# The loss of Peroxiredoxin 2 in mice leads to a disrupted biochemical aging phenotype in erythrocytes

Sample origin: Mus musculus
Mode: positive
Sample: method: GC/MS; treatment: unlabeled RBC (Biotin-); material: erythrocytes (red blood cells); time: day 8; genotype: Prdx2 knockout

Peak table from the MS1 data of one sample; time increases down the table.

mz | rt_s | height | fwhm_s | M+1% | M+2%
298.5 | 585 | 7.1e4 | 1 | - | -
76.7 | 586 | 9.0e4 | 2 | - | -
59.1 | 587 | 6.6e4 | 2 | - | -
71.5 | 588 | 6.7e4 | 2 | - | -
206.5 | 588 | 1.3e5 | 2 | - | -
191.1 | 588 | 9.7e4 | 2 | - | -
72.2 | 588 | 1.1e5 | 2 | - | -
75.9 | 588 | 7.7e4 | 1 | - | -
221.2 | 589 | 8.6e4 | 2 | - | -
281.1 | 590 | 9.6e4 | 8 | - | -
269.2 | 590 | 9.6e4 | 2 | - | -
230.2 | 590 | 6.7e4 | 2 | 22 | -
332.1 | 590 | 1.1e5 | 1 | - | -
251.7 | 590 | 9.7e4 | 1 | - | -
119.1 | 590 | 8.8e4 | 1 | - | -
346.1 | 590 | 8.3e4 | 2 | - | -
333.2 | 590 | 6.4e4 | 1 | - | -
315.0 | 590 | 6.4e4 | 2 | - | -
252.7 | 590 | 2.5e5 | 2 | - | -
331.2 | 590 | 2.4e5 | 1 | - | -
77.1 | 590 | 1.2e5 | 4 | - | -
131.1 | 590 | 1.0e5 | 2 | - | -
154.2 | 590 | 6.4e4 | 1 | - | -
245.2 | 590 | 1.7e5 | 1 | 28 | -
74.1 | 590 | 1.7e5 | 1 | - | -
128.1 | 590 | 1.6e5 | 1 | - | -
133.0 | 590 | 1.3e5 | 2 | 18 | 22
149.2 | 590 | 1.2e5 | 2 | - | -
203.1 | 590 | 9.3e4 | 1 | - | -
144.8 | 590 | 8.9e4 | 2 | - | -
114.0 | 590 | 8.7e4 | 1 | - | -
192.3 | 590 | 7.4e4 | 2 | - | -
195.2 | 590 | 7.1e4 | 2 | - | -
100.1 | 590 | 6.9e4 | 1 | - | -
153.4 | 590 | 6.3e4 | 1 | - | -
72.1 | 591 | 1.6e5 | 2 | - | -
129.1 | 591 | 7.5e4 | 1 | - | -
71.8 | 591 | 6.4e4 | 2 | - | -
299.3 | 591 | 7.2e4 | 2 | - | -
146.3 | 592 | 1.1e5 | 3 | - | -
96.1 | 593 | 8.9e4 | 6 | - | -
69.1 | 593 | 6.3e4 | 2 | - | -
299.3 | 593 | 6.8e4 | 1 | - | -
72.4 | 594 | 1.0e5 | 2 | - | -
148.1 | 595 | 9.2e4 | 4 | - | -
221.2 | 595 | 6.6e4 | 1 | - | -
208.1 | 596 | 1.4e5 | 5 | - | -
66.2 | 596 | 6.5e4 | 1 | - | -
206.2 | 597 | 7.8e4 | 5 | - | -
281.4 | 597 | 6.3e4 | 2 | - | -
69.1 | 597 | 8.3e4 | 1 | - | -
133.0 | 598 | 8.2e4 | 2 | - | -
206.5 | 598 | 1.3e5 | 3 | - | -
74.5 | 598 | 1.2e5 | 1 | - | -
209.0 | 598 | 1.0e5 | 1 | - | -
312.1 | 599 | 1.1e5 | 1 | 26 | -
96.2 | 599 | 7.6e4 | 2 | - | -
194.1 | 599 | 7.4e4 | 1 | - | -
209.3 | 599 | 7.7e4 | 1 | - | -
221.3 | 600 | 6.7e4 | 1 | - | -
281.1 | 601 | 1.2e5 | 3 | - | -
387.0 | 601 | 1.1e5 | 2 | - | -
124.4 | 601 | 8.4e4 | 1 | - | -
222.2 | 602 | 1.3e5 | 1 | - | -
214.1 | 602 | 1.2e5 | 2 | - | -
195.1 | 602 | 1.0e5 | 2 | - | -
315.2 | 602 | 9.8e4 | 2 | - | -
161.2 | 602 | 9.0e4 | 1 | - | -
297.1 | 602 | 7.1e4 | 2 | - | -
314.6 | 602 | 6.6e4 | 2 | - | -
314.0 | 602 | 6.5e4 | 2 | - | -
142.4 | 602 | 6.4e4 | 1 | - | -
214.8 | 602 | 2.8e5 | 1 | - | -
89.1 | 602 | 2.8e5 | 1 | - | -
77.1 | 602 | 2.7e5 | 2 | - | -
117.0 | 602 | 2.4e5 | 1 | - | -
115.1 | 602 | 2.4e5 | 1 | - | -
145.1 | 602 | 2.4e5 | 2 | - | -
191.2 | 602 | 2.3e5 | 2 | - | -
210.2 | 602 | 2.3e5 | 1 | - | -
91.1 | 602 | 2.3e5 | 1 | - | -
212.2 | 602 | 2.1e5 | 2 | - | -
102.1 | 602 | 2.0e5 | 2 | - | -
70.0 | 602 | 1.9e5 | 1 | - | -
303.2 | 602 | 1.8e5 | 1 | 13 | -
86.1 | 602 | 1.8e5 | 1 | - | -
126.1 | 602 | 1.8e5 | 1 | - | -
116.0 | 602 | 1.5e5 | 1 | - | -
63.1 | 602 | 1.5e5 | 1 | - | -
196.0 | 602 | 1.4e5 | 1 | - | -
57.1 | 602 | 1.4e5 | 1 | - | -
330.1 | 602 | 1.3e5 | 1 | 16 | -
134.1 | 602 | 1.3e5 | 1 | - | -
176.2 | 602 | 1.2e5 | 1 | - | -
65.0 | 602 | 1.2e5 | 2 | - | -
60.1 | 602 | 1.2e5 | 1 | - | -
173.8 | 602 | 1.2e5 | 1 | - | -
55.1 | 602 | 1.2e5 | 1 | - | -
143.3 | 602 | 1.1e5 | 2 | - | -
190.1 | 602 | 1.1e5 | 1 | - | -
194.1 | 602 | 1.0e5 | 1 | - | -
98.0 | 602 | 9.9e4 | 2 | - | -
165.0 | 602 | 8.9e4 | 1 | - | -
192.1 | 602 | 8.5e4 | 2 | - | -
150.2 | 602 | 8.3e4 | 2 | - | -
118.0 | 602 | 8.1e4 | 2 | - | -
93.1 | 602 | 7.5e4 | 2 | - | -
151.1 | 602 | 6.7e4 | 1 | - | -
104.0 | 602 | 6.4e4 | 1 | - | -
120.0 | 602 | 6.3e4 | 1 | - | -
71.1 | 602 | 3.1e5 | 1 | - | -
58.1 | 602 | 3.0e5 | 2 | - | -
127.1 | 602 | 2.8e5 | 1 | - | -
328.2 | 602 | 2.3e5 | 2 | 24 | -
99.0 | 602 | 2.3e5 | 1 | - | -
223.2 | 602 | 2.2e5 | 1 | - | -
160.2 | 602 | 2.0e5 | 1 | - | -
238.2 | 602 | 1.9e5 | 1 | 22 | 22
90.1 | 602 | 1.7e5 | 1 | - | -
163.1 | 602 | 1.6e5 | 1 | - | -
213.1 | 602 | 1.5e5 | 2 | - | -
174.3 | 602 | 1.2e5 | 1 | - | -
143.1 | 602 | 1.2e5 | 2 | - | -
119.1 | 602 | 1.1e5 | 1 | - | -
61.1 | 602 | 1.0e5 | 1 | - | -
144.2 | 602 | 9.9e4 | 2 | - | -
209.1 | 602 | 9.8e4 | 2 | - | -
87.0 | 602 | 9.3e4 | 1 | - | -
158.0 | 602 | 9.1e4 | 1 | - | -
298.2 | 602 | 8.4e4 | 2 | - | -
135.0 | 602 | 8.3e4 | 1 | - | -
85.2 | 602 | 8.1e4 | 1 | - | -
105.2 | 602 | 7.3e4 | 1 | - | -
164.0 | 602 | 7.3e4 | 1 | - | -
56.1 | 602 | 7.1e4 | 1 | - | -
206.1 | 602 | 1.0e5 | 2 | - | -
595.3 | 602 | 7.0e4 | 1 | 30 | -
265.2 | 604 | 1.9e5 | 1 | 12 | 26
76.7 | 604 | 8.0e4 | 2 | - | -
228.6 | 606 | 8.0e4 | 1 | - | -
241.2 | 607 | 2.6e5 | 1 | 28 | -
273.2 | 607 | 2.4e5 | 1 | 25 | 16
229.2 | 607 | 1.9e5 | 1 | 27 | -
361.1 | 607 | 1.8e5 | 1 | - | -
256.3 | 607 | 1.3e5 | 1 | - | -
191.1 | 607 | 1.1e5 | 2 | - | -
255.2 | 607 | 1.1e5 | 1 | - | -
271.4 | 607 | 1.0e5 | 1 | - | -
363.2 | 607 | 9.8e4 | 1 | 16 | -
231.2 | 607 | 9.5e4 | 1 | - | -
131.1 | 607 | 7.0e4 | 2 | - | -
129.2 | 607 | 9.6e4 | 1 | - | -
270.9 | 607 | 6.9e4 | 1 | - | -
72.2 | 607 | 1.4e5 | 2 | - | -
77.1 | 607 | 1.4e5 | 2 | - | -
141.2 | 607 | 1.1e5 | 2 | - | -
200.3 | 607 | 9.7e4 | 1 | - | -
175.2 | 607 | 9.4e4 | 1 | - | -
149.2 | 607 | 8.5e4 | 1 | - | -
69.1 | 607 | 6.3e4 | 5 | - | -
146.2 | 608 | 7.5e4 | 2 | - | -
133.1 | 608 | 8.3e4 | 3 | - | -
96.1 | 608 | 6.9e4 | 1 | - | -
208.1 | 609 | 1.4e5 | 4 | - | -
209.1 | 610 | 8.0e4 | 7 | - | -
72.6 | 610 | 3.0e5 | 2 | - | -
142.2 | 610 | 1.9e5 | 1 | - | -
256.2 | 610 | 1.8e5 | 1 | - | -
141.1 | 610 | 1.1e5 | 1 | - | -
70.1 | 610 | 1.0e5 | 1 | - | -
96.2 | 610 | 8.9e4 | 1 | - | -
114.7 | 610 | 8.5e4 | 2 | - | -
156.2 | 610 | 8.0e4 | 2 | - | -
206.1 | 610 | 7.5e4 | 2 | - | -
76.5 | 612 | 6.6e4 | 4 | - | -
146.7 | 613 | 1.2e5 | 3 | - | -
77.0 | 613 | 1.2e5 | 7 | - | -
144.0 | 615 | 6.5e4 | 2 | - | -
133.1 | 615 | 8.3e4 | 3 | - | -
116.2 | 615 | 6.9e4 | 1 | - | -
148.2 | 616 | 8.9e4 | 4 | - | -
146.5 | 616 | 7.1e4 | 2 | - | -
96.2 | 616 | 6.5e4 | 2 | - | -
281.1 | 616 | 9.0e4 | 5 | - | -
149.2 | 617 | 7.0e4 | 2 | - | -
96.1 | 618 | 6.9e4 | 3 | - | -
209.1 | 619 | 8.6e4 | 2 | - | -
205.1 | 619 | 6.3e4 | 1 | - | -
72.2 | 620 | 8.7e4 | 4 | - | -
75.1 | 620 | 2.8e5 | 2 | - | -
217.1 | 620 | 9.7e4 | 1 | - | -
191.1 | 620 | 8.4e4 | 2 | - | -
132.0 | 620 | 8.3e4 | 1 | - | -
285.3 | 620 | 8.1e4 | 1 | - | -
117.1 | 620 | 1.6e5 | 2 | 16 | -
133.0 | 620 | 1.0e5 | 3 | - | -
55.1 | 620 | 8.8e4 | 2 | - | -
131.2 | 620 | 7.3e4 | 2 | - | -
209.1 | 623 | 9.1e4 | 3 | - | -
146.7 | 624 | 1.9e5 | 2 | - | -
